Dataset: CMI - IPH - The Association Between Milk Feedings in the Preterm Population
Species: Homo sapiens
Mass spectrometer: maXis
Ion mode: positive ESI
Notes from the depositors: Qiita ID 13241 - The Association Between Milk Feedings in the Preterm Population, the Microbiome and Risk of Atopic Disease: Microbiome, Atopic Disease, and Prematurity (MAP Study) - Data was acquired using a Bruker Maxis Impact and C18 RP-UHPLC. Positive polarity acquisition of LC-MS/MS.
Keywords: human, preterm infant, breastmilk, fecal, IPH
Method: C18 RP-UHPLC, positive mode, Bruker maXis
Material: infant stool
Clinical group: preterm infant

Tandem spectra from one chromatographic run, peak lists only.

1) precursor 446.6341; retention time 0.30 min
Main peaks (>10%): m/z 138.0550, 279.0388, 261.0268, 258.1442, 168.0641, 204.0847, 126.0547, 237.0295, 219.0168, 186.0738, 321.0504, 170.9963, 201.0063, 144.0648, 280.0399, 366.1380, 264.0659, 158.9978, 191.0371, 189.0085, 129.1007, 185.0100

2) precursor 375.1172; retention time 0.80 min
Other peaks (<10%): m/z 287.0591, 251.0306, 215.1408, 241.0821, 234.1340, 348.0857, 297.0405
Main peaks (>10%): m/z 216.1229, 293.1494, 116.0707, 281.0739, 341.1698, 149.0585, 263.0650, 235.0671, 269.0426, 366.0983, 150.0896, 167.0800, 198.1161, 213.0874, 195.0770

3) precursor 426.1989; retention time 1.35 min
Other peaks (<10%): m/z 389.1697, 293.1609, 214.1087, 116.0736, 390.1636, 249.1717
Main peaks (>10%): m/z 180.0759, 181.0791, 134.0705

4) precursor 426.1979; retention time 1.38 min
Other peaks (<10%): m/z 293.1641, 149.0118, 131.0022, 214.1055, 321.1539
Main peaks (>10%): m/z 180.0766, 181.0806, 134.0701

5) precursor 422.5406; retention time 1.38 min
Other peaks (<10%): m/z 131.0016, 167.0215, 293.1587
Main peaks (>10%): m/z 180.0759, 149.0123, 134.0702

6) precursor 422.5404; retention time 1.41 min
Other peaks (<10%): m/z 131.0002, 167.0234, 149.0110, 139.0385, 293.1623, 208.0705, 165.0551, 181.0803, 112.9906, 123.0398, 105.0331
Main peaks (>10%): m/z 180.0762, 134.0713

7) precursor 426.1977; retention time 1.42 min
Other peaks (<10%): m/z 139.0395, 293.1590, 249.1714, 208.0706, 116.0717, 105.0325
Main peaks (>10%): m/z 180.0766, 181.0792, 134.0710

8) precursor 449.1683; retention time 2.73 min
Other peaks (<10%): m/z 146.0282, 257.0938, 253.0966, 245.0776, 116.0713, 281.0919, 271.1088, 299.1035, 146.0605, 170.0612, 128.1108, 263.0807, 128.0575, 131.0685
Main peaks (>10%): m/z 229.0976, 184.0767, 183.0920, 230.1006, 130.0639, 188.0706, 156.0812, 185.0798

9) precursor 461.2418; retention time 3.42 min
Other peaks (<10%): m/z 219.1128, 346.1787, 459.2258, 197.1335, 149.0568, 301.0914, 138.0612
Main peaks (>10%): m/z 461.2400, 364.1886, 246.1210, 318.1838, 265.1162, 319.1132

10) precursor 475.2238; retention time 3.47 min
Other peaks (<10%): m/z 130.0669, 257.0932, 185.0808, 188.0722, 156.0823, 146.0594, 299.1405, 170.0609, 185.1086, 211.0895, 269.1653, 231.1113, 302.1038
Main peaks (>10%): m/z 229.0992, 184.0777, 183.0923, 230.1010

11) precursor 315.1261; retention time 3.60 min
Other peaks (<10%): m/z 150.0651, 133.0647, 147.0817, 245.0725, 106.0391, 187.1144, 227.0620, 105.0709, 181.0919
Main peaks (>10%): m/z 149.0614, 105.0353, 107.0504

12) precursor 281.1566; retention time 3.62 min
Other peaks (<10%): m/z 121.0667, 207.0385, 225.0454, 145.0661, 187.1116, 161.0974, 108.0535, 134.0699, 116.9869, 146.0715, 91.0547, 123.0811, 185.0990, 133.1022, 157.0679, 267.0952, 119.0905
Main peaks (>10%): m/z 107.0505, 133.0655, 147.0820, 98.9763, 105.0712

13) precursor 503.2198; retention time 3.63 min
Other peaks (<10%): m/z 257.0954, 188.0722, 185.0824, 130.0674, 156.0829, 146.0612, 265.1352, 255.1524, 148.0635, 503.2197, 159.0929, 186.0833, 328.1692, 283.1499, 311.1406
Main peaks (>10%): m/z 229.0993, 184.0780, 501.2143, 183.0931, 230.1023

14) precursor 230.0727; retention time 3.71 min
Other peaks (<10%): m/z 77.0397, 106.0376, 150.0641, 202.0163, 100.9926, 184.0068, 161.9979, 95.0518, 147.9843, 117.0021, 145.0175, 165.9971
Main peaks (>10%): m/z 105.0351, 149.0612, 197.0138, 215.0256, 179.0032, 160.9922

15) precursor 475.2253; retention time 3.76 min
Other peaks (<10%): m/z 188.0727, 185.0810, 156.0828, 257.0956, 146.0623, 159.0929, 211.0884, 297.1610, 213.1244, 269.1696, 279.1471, 342.1852, 185.1098
Main peaks (>10%): m/z 229.1000, 184.0780, 183.0942, 230.1030, 130.0668

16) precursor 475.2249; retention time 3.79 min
Other peaks (<10%): m/z 188.0731, 185.0814, 257.0955, 156.0824, 146.0612, 213.1265, 159.0930, 279.1521, 269.1675, 297.1612, 231.1140
Main peaks (>10%): m/z 229.1001, 184.0780, 183.0942, 230.1030, 130.0668

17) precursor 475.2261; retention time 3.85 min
Other peaks (<10%): m/z 156.0834, 188.0727, 231.1148, 381.1711, 229.1603, 473.2531, 385.0581, 269.1668, 271.1158, 255.1187, 159.0939, 86.0984, 185.0841, 333.0669, 280.1563
Main peaks (>10%): m/z 229.1000, 184.0784, 183.0935, 472.7651, 230.1036, 472.2657, 130.0663

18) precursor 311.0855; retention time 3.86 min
Other peaks (<10%): m/z 173.0604, 218.0258, 155.0706, 157.0817, 141.0555, 127.0518, 230.0827, 157.0505, 109.0490
Main peaks (>10%): m/z 156.0788, 108.0461, 156.0135, 311.0853, 92.0511, 154.0630, 245.1068

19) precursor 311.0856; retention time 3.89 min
Other peaks (<10%): m/z 245.1070, 173.0605, 218.0257, 155.0707, 157.0816, 141.0555, 230.0830, 127.0519, 157.0507, 109.0490, 110.0617, 93.0557
Main peaks (>10%): m/z 156.0788, 108.0461, 156.0134, 92.0510, 154.0631, 311.0856

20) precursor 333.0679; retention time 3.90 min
Other peaks (<10%): m/z 149.0175, 277.0995, 241.0990, 333.0702, 175.0284, 229.1051, 251.0863, 227.1208, 207.0552
Main peaks (>10%): m/z 149.0612, 105.0347, 150.0659, 255.1162

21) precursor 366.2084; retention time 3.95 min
Other peaks (<10%): m/z 95.0616, 147.1193, 93.0473, 366.2075, 303.1943, 348.1974, 83.0621, 111.0751, 133.1033, 157.0818
Main peaks (>10%): m/z 110.0729, 156.0792, 302.1903

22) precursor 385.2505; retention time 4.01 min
Other peaks (<10%): m/z 326.2009, 133.1023, 176.1219, 210.1545, 307.2057, 350.2117, 262.1839, 165.1293, 117.0747, 137.0617, 115.0883, 367.2385
Main peaks (>10%): m/z 175.1213, 385.2502, 158.0951, 116.0721, 112.0893, 130.0994, 70.0674, 308.1894, 193.1237, 147.1187

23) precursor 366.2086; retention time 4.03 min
Other peaks (<10%): m/z 83.0620, 147.1189, 111.0760, 303.1938, 95.0632, 93.0467, 348.1973, 304.2061, 366.2098, 157.0805, 119.0864, 148.1215
Main peaks (>10%): m/z 110.0731, 156.0789, 302.1918

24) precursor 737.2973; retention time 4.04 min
Other peaks (<10%): m/z 575.2404, 557.2308, 527.1677, 395.1730, 347.0998, 365.1107, 558.2347, 509.1603, 576.2497, 677.2797, 337.1082, 528.1715, 204.0878, 229.1511, 525.1257, 678.2695, 363.0727, 321.0571, 424.0964, 434.1486, 573.1990
Main peaks (>10%): m/z 737.2968

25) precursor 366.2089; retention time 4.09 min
Other peaks (<10%): m/z 147.1193, 111.0772, 303.1932, 95.0625, 93.0460, 348.1983, 193.1254, 366.2065, 105.0720, 81.0718, 119.0874, 141.0562, 320.2037, 175.1139, 133.1017
Main peaks (>10%): m/z 110.0731, 156.0795, 302.1911

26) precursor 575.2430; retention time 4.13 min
Other peaks (<10%): m/z 337.1107, 515.2234, 469.1656, 366.1215, 347.1043, 184.0778, 299.1499, 321.0477, 305.0882, 136.9252, 396.1779, 348.1005, 107.0898, 84.0828
Main peaks (>10%): m/z 575.2394, 365.1121, 395.1728, 203.0572, 487.1738

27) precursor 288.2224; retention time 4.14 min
Other peaks (<10%): m/z 229.1457, 86.0330, 145.1085, 149.0143
Main peaks (>10%): m/z 85.0303, 288.2237, 144.1047

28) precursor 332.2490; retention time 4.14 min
Other peaks (<10%): m/z 255.1621, 135.1181, 145.0512, 86.0336, 150.0640, 77.0419, 109.1036, 129.0774
Main peaks (>10%): m/z 149.0619, 85.0302, 332.2489, 105.0356, 144.1037, 153.1300

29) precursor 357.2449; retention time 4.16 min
Other peaks (<10%): m/z 193.1256, 321.2217, 357.2448, 85.0859, 165.1304, 339.2339, 131.0912, 175.1144, 294.2258, 105.0717, 276.2033, 248.2054, 137.0620, 119.0879, 81.0730
Main peaks (>10%): m/z 84.0827, 130.0886, 147.1178, 293.2276, 275.2169, 133.1032, 129.1042

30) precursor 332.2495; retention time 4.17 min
Other peaks (<10%): m/z 131.0034, 135.1194, 97.0664, 150.0639, 107.0869, 103.0403, 123.0823
Main peaks (>10%): m/z 149.0620, 85.0302, 105.0359, 332.2482, 144.1044
